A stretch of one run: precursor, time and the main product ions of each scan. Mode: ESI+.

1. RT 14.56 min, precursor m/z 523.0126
    255.1736,"12"
    270.3000,"100"
    271.3372,"25"
    283.1601,"11"
    299.3118,"20"
    351.1957,"25"
    407.1937,"12"
    461.3287,"11"
    465.3275,"15"
    477.3570,"30"
    491.3557,"12"
    503.2582,"14"
    504.3014,"17"
    505.2812,"16"

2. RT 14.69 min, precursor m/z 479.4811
    176.9695,"15"
    197.0343,"100"
    239.1180,"16"
    328.9506,"16"
    349.0867,"16"
    350.1198,"17"
    366.3314,"19"
    433.2825,"39"
    435.2481,"23"
    460.4375,"20"
    461.1520,"15"
    462.4222,"19"
    463.3065,"16"
    477.4095,"26"

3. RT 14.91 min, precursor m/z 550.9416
    261.0872,"5"
    295.2073,"7"
    298.3416,"100"
    341.2094,"5"
    391.1382,"6"
    393.2005,"8"
    405.1137,"7"
    425.1963,"6"
    465.2373,"5"
    487.2695,"6"
    505.3631,"10"
    531.2163,"5"
    533.1973,"21"
    535.4030,"22"

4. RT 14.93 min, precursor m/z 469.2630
    173.1367,"10"
    187.1106,"7"
    216.1460,"7"
    351.1156,"7"
    355.1143,"9"
    369.9282,"7"
    422.2643,"9"
    450.4666,"9"
    451.0456,"12"
    451.3898,"35"
    452.3347,"14"
    453.4274,"7"
    466.9011,"8"
    467.2248,"100"

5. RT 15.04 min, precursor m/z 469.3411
    231.1216,"11"
    245.1000,"8"
    283.0675,"15"
    387.1151,"9"
    409.4305,"13"
    413.0880,"8"
    422.1096,"8"
    423.2929,"8"
    446.5282,"7"
    449.3037,"6"
    450.3593,"8"
    451.2807,"54"
    452.2367,"12"
    467.2062,"100"

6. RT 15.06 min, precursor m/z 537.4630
    197.1423,"13"
    213.0959,"7"
    255.1222,"100"
    256.1355,"6"
    367.1700,"7"
    371.1295,"6"
    401.2550,"6"
    441.1825,"9"
    463.1943,"7"
    479.2451,"6"
    491.3604,"7"
    497.2483,"42"
    518.4623,"7"
    519.2860,"10"

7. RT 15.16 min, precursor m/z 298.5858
    110.9907,"38"
    124.9900,"10"
    162.9593,"23"
    186.9853,"8"
    225.0529,"60"
    243.0221,"100"
    252.8658,"12"
    257.8005,"19"
    268.2717,"28"
    270.2720,"63"
    280.7043,"11"
    282.2086,"35"

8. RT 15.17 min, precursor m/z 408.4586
    226.1116,"34"
    240.0831,"21"
    268.1341,"29"
    308.1893,"12"
    350.2529,"100"
    351.2628,"32"
    363.2066,"13"
    364.3146,"33"
    366.2767,"94"
    367.2975,"26"
    380.2802,"31"
    381.2827,"14"
    390.2603,"41"
    391.3099,"14"

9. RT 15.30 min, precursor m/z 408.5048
    226.1261,"36"
    322.2135,"15"
    350.2728,"77"
    351.2348,"16"
    357.3848,"25"
    362.2847,"17"
    363.2773,"97"
    364.3305,"41"
    366.2745,"100"
    367.2885,"29"
    380.2918,"34"
    389.2234,"33"
    390.2789,"63"
    391.3560,"33"

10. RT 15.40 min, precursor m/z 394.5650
    134.0996,"100"
    135.0935,"8"
    282.1974,"8"
    283.1258,"3"
    322.2453,"30"
    323.2197,"35"
    324.2365,"7"

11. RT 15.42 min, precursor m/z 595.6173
    255.0881,"28"
    271.0687,"26"
    313.2030,"100"
    314.1907,"19"
    315.1796,"11"
    416.2733,"9"
    509.1429,"20"
    511.2352,"8"
    527.4108,"10"
    532.5431,"9"
    576.2478,"11"
    576.4578,"9"
    577.2728,"31"
    578.2758,"18"

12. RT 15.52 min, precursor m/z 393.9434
    199.0882,"9"
    211.1129,"8"
    251.1343,"7"
    265.1695,"6"
    267.1567,"25"
    268.1393,"100"
    269.1576,"41"
    270.1371,"4"
    291.1483,"4"
    309.2216,"6"
    323.2451,"8"
    335.2197,"14"
    336.2074,"4"
    375.3467,"4"

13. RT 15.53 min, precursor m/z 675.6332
    263.0677,"19"
    419.1343,"81"
    420.0967,"22"
    437.1468,"17"
    506.6179,"15"
    540.7717,"15"
    541.3604,"100"
    546.4905,"14"
    551.3030,"14"
    556.3665,"13"
    602.3345,"18"
    631.3616,"15"
    639.2814,"21"
    655.9506,"22"

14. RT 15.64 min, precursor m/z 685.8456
    389.0333,"37"
    429.0529,"81"
    473.3342,"39"
    515.4280,"40"
    531.2727,"34"
    538.7723,"54"
    540.9284,"53"
    547.3024,"71"
    580.1158,"48"
    615.5387,"32"
    625.1848,"100"
    632.4907,"68"
    640.2779,"31"
    650.4174,"65"

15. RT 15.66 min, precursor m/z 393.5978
    134.1097,"7"
    173.0976,"5"
    199.1090,"10"
    211.0545,"7"
    251.1994,"5"
    265.1157,"9"
    267.1757,"20"
    268.1326,"100"
    269.1283,"43"
    309.1987,"6"
    335.2249,"11"
    375.3240,"5"
    376.2741,"5"
    377.2933,"5"

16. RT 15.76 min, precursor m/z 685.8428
    306.8028,"33"
    317.0840,"32"
    356.0217,"36"
    403.1552,"41"
    429.2994,"100"
    513.2500,"94"
    515.3971,"32"
    515.5884,"34"
    537.2096,"33"
    599.2583,"34"
    602.3041,"65"
    612.3351,"44"
    655.5216,"33"
    668.3032,"87"

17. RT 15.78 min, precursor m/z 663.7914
    495.2265,"25"
    496.2757,"21"
    497.2122,"4"
    551.2971,"91"
    551.8802,"4"
    552.2732,"41"
    553.3016,"9"
    607.3253,"100"
    608.2789,"30"
    609.3768,"7"

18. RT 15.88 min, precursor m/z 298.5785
    166.0844,"67"
    179.1153,"100"
    191.1469,"54"
    194.8848,"4"
    253.1159,"50"
    268.2092,"77"

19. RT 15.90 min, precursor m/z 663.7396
    495.2178,"28"
    496.1823,"16"
    497.2790,"4"
    543.4186,"10"
    551.2900,"96"
    552.2665,"48"
    553.3098,"7"
    607.2943,"100"
    608.3223,"31"
    609.2682,"3"

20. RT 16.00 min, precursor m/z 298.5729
    111.0798,"19"
    134.9905,"51"
    171.9596,"36"
    212.2093,"84"
    280.1780,"100"
    282.3030,"57"

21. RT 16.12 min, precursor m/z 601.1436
    349.1161,"11"
    459.3128,"3"
    599.2158,"100"

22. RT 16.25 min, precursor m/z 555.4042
    313.1916,"20"
    327.1356,"36"
    371.1748,"54"
    381.1834,"17"
    461.3004,"24"
    471.3435,"25"
    511.2790,"27"
    519.3888,"100"
    520.3420,"24"
    536.5203,"36"
    537.1658,"32"
    537.3636,"20"
    538.1503,"22"
    539.2745,"37"

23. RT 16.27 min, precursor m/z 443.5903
    247.1553,"30"
    261.1257,"100"
    271.1696,"30"
    275.8194,"58"
    306.7700,"33"
    309.1486,"23"
    358.0645,"25"
    384.2732,"25"
    385.2466,"85"
    399.1781,"31"
    425.1795,"24"
    426.1801,"23"
    427.3063,"88"
    441.2532,"47"

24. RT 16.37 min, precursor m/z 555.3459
    313.1456,"27"
    327.1579,"23"
    371.2826,"27"
    487.4169,"18"
    493.2590,"17"
    511.2257,"43"
    519.3627,"100"
    520.3717,"36"
    536.4202,"34"
    537.3943,"40"
    538.2429,"18"
    539.3809,"33"
    551.5214,"16"
    553.3662,"24"

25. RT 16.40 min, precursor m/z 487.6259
    215.1613,"21"
    264.0823,"31"
    305.1206,"100"
    315.1297,"28"
    339.1379,"28"
    352.7261,"18"
    429.2850,"72"
    441.2604,"34"
    443.2226,"23"
    467.3448,"21"
    469.3013,"21"
    470.2898,"30"
    471.3623,"41"
    485.3501,"71"

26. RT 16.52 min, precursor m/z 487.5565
    264.1288,"32"
    305.1187,"100"
    387.2996,"34"
    401.2622,"23"
    427.3780,"30"
    429.2826,"60"
    441.3141,"32"
    442.1972,"49"
    447.2900,"26"
    459.2040,"24"
    467.3188,"25"
    471.1934,"85"
    471.4295,"37"
    485.4399,"82"

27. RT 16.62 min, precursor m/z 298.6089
    142.1468,"43"
    160.9275,"44"
    164.1148,"27"
    195.2408,"70"
    235.2092,"81"
    253.2409,"50"
    268.1811,"100"
    279.1987,"5"
    280.9228,"9"
    282.1744,"66"

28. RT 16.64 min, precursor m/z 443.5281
    189.0957,"66"
    259.1512,"43"
    261.0256,"98"
    271.0826,"44"
    275.7250,"51"
    306.8239,"100"
    311.2906,"52"
    325.1757,"46"
    357.1027,"47"
    358.2094,"41"
    367.3221,"43"
    382.2868,"48"
    385.2646,"72"
    399.2085,"90"

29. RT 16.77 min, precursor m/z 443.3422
    234.0843,"43"
    261.1087,"100"
    274.7976,"49"
    311.3484,"41"
    357.0897,"74"
    367.1973,"32"
    382.1728,"31"
    385.2807,"85"
    396.8074,"32"
    397.2274,"43"
    399.1370,"45"
    424.3493,"44"
    427.1885,"30"
    441.3729,"38"

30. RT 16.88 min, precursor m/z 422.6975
    134.1137,"11"
    148.1209,"12"
    162.1943,"4"
    296.2281,"6"
    322.2599,"5"
    323.2536,"3"
    336.2399,"100"
    337.2386,"26"
    338.2007,"4"
    350.2564,"15"
    351.2084,"7"
    377.2600,"7"

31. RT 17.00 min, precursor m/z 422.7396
    134.1268,"7"
    146.9165,"4"
    148.1225,"10"
    195.1239,"7"
    321.1201,"5"
    322.2745,"8"
    336.2442,"100"
    337.2444,"33"
    338.2720,"4"
    350.3006,"11"
    351.2897,"13"
    352.3224,"3"
    364.2848,"3"
    377.2596,"11"

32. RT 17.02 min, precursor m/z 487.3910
    265.0682,"24"
    284.0237,"23"
    289.1426,"23"
    305.1414,"100"
    315.1086,"73"
    367.2503,"45"
    429.2389,"79"
    440.7937,"29"
    443.2747,"38"
    445.2848,"35"
    469.2967,"34"
    470.2736,"33"
    471.1957,"23"
    485.3512,"69"

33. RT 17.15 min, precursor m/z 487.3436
    264.1089,"37"
    305.1728,"65"
    315.0848,"28"
    329.1669,"28"
    343.3825,"21"
    402.8898,"25"
    405.2088,"21"
    429.3040,"76"
    441.0023,"24"
    467.3910,"29"
    468.3514,"31"
    470.3086,"37"
    471.3677,"32"
    485.3834,"100"

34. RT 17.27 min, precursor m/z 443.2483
    175.0463,"31"
    184.9445,"25"
    261.1099,"100"
    306.7089,"38"
    311.2836,"49"
    357.1173,"42"
    359.0464,"38"
    367.2613,"30"
    385.2178,"71"
    397.1599,"45"
    398.2226,"45"
    399.2286,"39"
    424.2780,"31"
    425.2712,"33"

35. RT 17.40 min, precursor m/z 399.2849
    147.0891,"19"
    199.0674,"45"
    217.0222,"22"
    296.1969,"36"
    299.1509,"100"
    311.1290,"32"
    311.3576,"47"
    328.2015,"22"
    338.1787,"17"
    341.3403,"46"
    342.3430,"19"
    354.3046,"25"
    371.2713,"15"
    382.3951,"52"

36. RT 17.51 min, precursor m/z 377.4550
    183.1281,"7"
    197.0986,"8"
    213.1237,"9"
    237.1725,"7"
    251.1337,"26"
    252.2039,"8"
    253.1660,"18"
    265.1655,"7"
    269.2353,"12"
    283.2436,"15"
    293.2003,"100"
    294.1340,"18"
    297.2365,"20"
    307.1799,"15"

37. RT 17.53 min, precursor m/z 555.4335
    327.1071,"100"
    371.1843,"92"
    385.7086,"38"
    470.7840,"31"
    508.7521,"36"
    509.1871,"40"
    513.2208,"41"
    518.9557,"30"
    535.4306,"32"
    536.4298,"70"
    537.3944,"68"
    538.4000,"63"
    539.0704,"44"
    539.3380,"97"

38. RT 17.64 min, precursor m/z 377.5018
    183.1124,"14"
    185.0781,"10"
    195.0148,"14"
    197.0976,"8"
    223.2005,"9"
    227.2600,"13"
    237.0202,"9"
    251.1008,"24"
    253.1240,"28"
    283.1820,"10"
    293.1472,"100"
    297.2508,"16"
    307.1106,"13"
    308.8136,"14"

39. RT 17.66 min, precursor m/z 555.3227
    327.1748,"47"
    371.1428,"100"
    467.1361,"29"
    511.1656,"43"
    512.2068,"51"
    513.2793,"53"
    514.2103,"27"
    521.4256,"27"
    536.3414,"37"
    536.6382,"30"
    537.3684,"78"
    538.3206,"32"
    539.2338,"42"
    553.2383,"34"

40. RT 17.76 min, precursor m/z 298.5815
    139.1775,"38"
    160.8960,"27"
    166.9349,"27"
    175.9586,"34"
    200.0212,"49"
    238.9906,"100"
    242.3026,"56"
    245.8347,"85"
    250.8023,"22"
    266.1452,"27"
    279.1780,"52"
    279.8656,"54"
    280.2153,"29"
    288.2406,"26"

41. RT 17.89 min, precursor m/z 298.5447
    124.0849,"25"
    161.0185,"39"
    180.0847,"50"
    186.1924,"95"
    210.1785,"76"
    223.8342,"70"
    250.0224,"91"
    252.8343,"84"
    254.0291,"66"
    273.7428,"90"
    274.7130,"74"
    279.2720,"51"
    279.9922,"100"
    294.7724,"36"

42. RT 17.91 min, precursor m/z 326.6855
    186.2262,"100"
    187.1822,"11"
    268.9790,"4"
    283.2430,"4"
    301.7671,"5"
    303.9128,"9"
    306.7857,"3"

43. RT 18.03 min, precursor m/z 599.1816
    485.0943,"43"
    500.1557,"34"
    511.2044,"36"
    518.1766,"34"
    539.2573,"41"
    565.4220,"42"
    577.9018,"32"
    579.4151,"35"
    580.3075,"36"
    580.5451,"59"
    581.3743,"100"
    581.6985,"44"
    582.3794,"39"
    596.7444,"39"

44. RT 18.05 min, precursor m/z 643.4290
    288.1421,"38"
    415.3351,"36"
    561.4969,"37"
    565.6387,"34"
    596.5122,"44"
    599.2308,"31"
    600.3056,"36"
    619.1782,"33"
    621.7225,"53"
    624.2043,"45"
    625.2770,"100"
    626.1613,"41"
    627.3264,"44"
    638.5500,"31"

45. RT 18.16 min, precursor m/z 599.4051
    310.1472,"40"
    311.2247,"40"
    447.2414,"31"
    518.2787,"40"
    519.1436,"34"
    574.9038,"43"
    576.5482,"36"
    577.5775,"47"
    579.7535,"56"
    580.1571,"46"
    580.3927,"39"
    581.2061,"31"
    581.4550,"29"
    583.2414,"100"

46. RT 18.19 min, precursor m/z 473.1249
    326.0504,"36"
    349.9144,"33"
    385.0820,"41"
    391.1416,"28"
    430.3341,"92"
    433.3365,"39"
    444.7110,"33"
    452.1641,"28"
    454.1191,"100"
    455.3703,"32"
    455.7896,"51"
    459.2573,"49"
    459.5303,"30"
    463.7034,"28"

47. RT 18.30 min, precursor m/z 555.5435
    343.2441,"64"
    455.1906,"100"
    457.0447,"66"
    477.1895,"66"
    509.2781,"79"
    510.1262,"63"
    533.8989,"73"
    536.5311,"85"
    537.0975,"70"
    537.5153,"62"
    539.1666,"75"
    539.4336,"67"
    546.7684,"66"
    552.6762,"59"

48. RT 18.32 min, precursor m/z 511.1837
    327.3177,"62"
    341.0872,"62"
    365.9620,"54"
    413.3270,"54"
    433.0016,"55"
    437.2429,"54"
    441.1174,"62"
    483.0853,"61"
    486.1341,"76"
    493.2034,"62"
    494.9632,"54"
    495.3206,"100"
    497.8913,"54"
    508.9957,"70"

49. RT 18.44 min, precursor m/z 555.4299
    362.8684,"62"
    455.2406,"56"
    456.2542,"68"
    467.3122,"52"
    475.2741,"58"
    491.2773,"98"
    496.3064,"64"
    511.1880,"100"
    514.1188,"60"
    526.0507,"78"
    527.0861,"84"
    531.5317,"73"
    535.9047,"66"
    537.0521,"57"

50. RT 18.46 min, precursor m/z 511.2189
    283.0611,"33"
    465.3742,"27"
    466.1718,"34"
    467.3177,"37"
    470.9703,"33"
    474.3950,"30"
    474.9388,"53"
    488.2264,"58"
    491.0075,"53"
    492.2031,"38"
    493.1475,"30"
    495.3768,"100"
    504.4062,"32"
    509.2473,"40"

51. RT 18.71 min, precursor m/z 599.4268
    301.1365,"33"
    438.1468,"27"
    461.1468,"26"
    511.2917,"25"
    525.4510,"35"
    539.8698,"28"
    551.7158,"27"
    551.9396,"40"
    553.5430,"26"
    554.6760,"38"
    555.2666,"100"
    556.1433,"25"
    576.1827,"26"
    579.7157,"28"

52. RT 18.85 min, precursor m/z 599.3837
    361.0760,"26"
    500.2802,"25"
    511.2313,"23"
    511.4284,"22"
    534.7610,"28"
    538.7151,"34"
    551.7535,"68"
    554.7476,"24"
    555.2543,"100"
    556.2535,"23"
    580.6039,"27"
    581.2414,"33"
    585.8343,"26"
    587.2722,"24"

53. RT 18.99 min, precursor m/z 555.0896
    468.0262,"44"
    494.2827,"54"
    496.9229,"44"
    505.1542,"49"
    509.2485,"56"
    509.8350,"54"
    511.2544,"100"
    513.9777,"80"
    523.0536,"52"
    529.4328,"43"
    538.1820,"58"
    538.9711,"42"
    544.8032,"41"
    547.2095,"64"

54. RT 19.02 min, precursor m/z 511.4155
    326.9595,"48"
    424.9838,"77"
    463.9789,"45"
    464.9452,"60"
    467.2979,"76"
    468.8232,"100"
    474.7542,"52"
    489.8236,"65"
    490.4871,"58"
    491.4581,"55"
    491.7489,"80"
    493.8603,"70"
    494.2676,"44"
    499.2291,"64"

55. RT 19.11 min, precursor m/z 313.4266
    109.1285,"19"
    159.1168,"28"
    198.9656,"14"
    205.0495,"22"
    227.1207,"55"
    228.0737,"24"
    229.1403,"17"
    253.0026,"17"
    254.1869,"14"
    267.1479,"100"
    268.1449,"17"
    277.1950,"21"
    295.0959,"62"
    296.0150,"13"

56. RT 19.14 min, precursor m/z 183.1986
    105.1333,"29"
    123.0845,"15"
    139.9600,"15"
    142.0482,"4"
    157.8969,"23"
    160.9548,"4"
    162.8343,"62"
    163.9298,"100"
    164.8339,"17"
    180.9281,"29"

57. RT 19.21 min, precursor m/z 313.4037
    109.1400,"38"
    123.1483,"29"
    211.1128,"34"
    213.1617,"22"
    227.1579,"89"
    228.1921,"34"
    231.8807,"23"
    240.2099,"21"
    253.1651,"21"
    257.1784,"28"
    267.1821,"96"
    268.1142,"29"
    277.1620,"29"
    295.1807,"100"

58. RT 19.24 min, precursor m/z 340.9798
    109.1466,"38"
    137.0847,"69"
    147.1779,"44"
    247.1134,"58"
    265.2189,"100"
    267.2733,"93"
    275.2093,"40"
    285.2991,"39"
    296.7878,"41"
    307.1280,"42"
    318.3585,"32"
    318.8686,"67"
    320.7725,"44"
    322.2192,"34"

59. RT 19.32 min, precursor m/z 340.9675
    109.0843,"57"
    212.9906,"59"
    234.1157,"43"
    266.2402,"29"
    277.0891,"40"
    295.7715,"32"
    316.3344,"35"
    316.8051,"53"
    317.9316,"100"
    319.1565,"49"
    321.2409,"82"
    321.8730,"53"
    322.7485,"37"
    339.1780,"65"

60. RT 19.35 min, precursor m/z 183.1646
    125.1155,"31"
    141.9231,"57"
    152.8963,"6"
    153.9902,"9"
    159.9285,"20"
    163.8806,"100"
    164.9678,"22"
    166.0237,"11"

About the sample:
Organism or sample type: Fungi
Acquired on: amaZon X
Preparation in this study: Crude extracts of fungal strains in pure culture analysed by UPLC-ESI-MS/MS on an amaZon X ion trap.
Setting: root endosphere isolate
Material: crude extract of pure fungal culture
Method: UPLC-ESI-MS/MS, amaZon X
Project: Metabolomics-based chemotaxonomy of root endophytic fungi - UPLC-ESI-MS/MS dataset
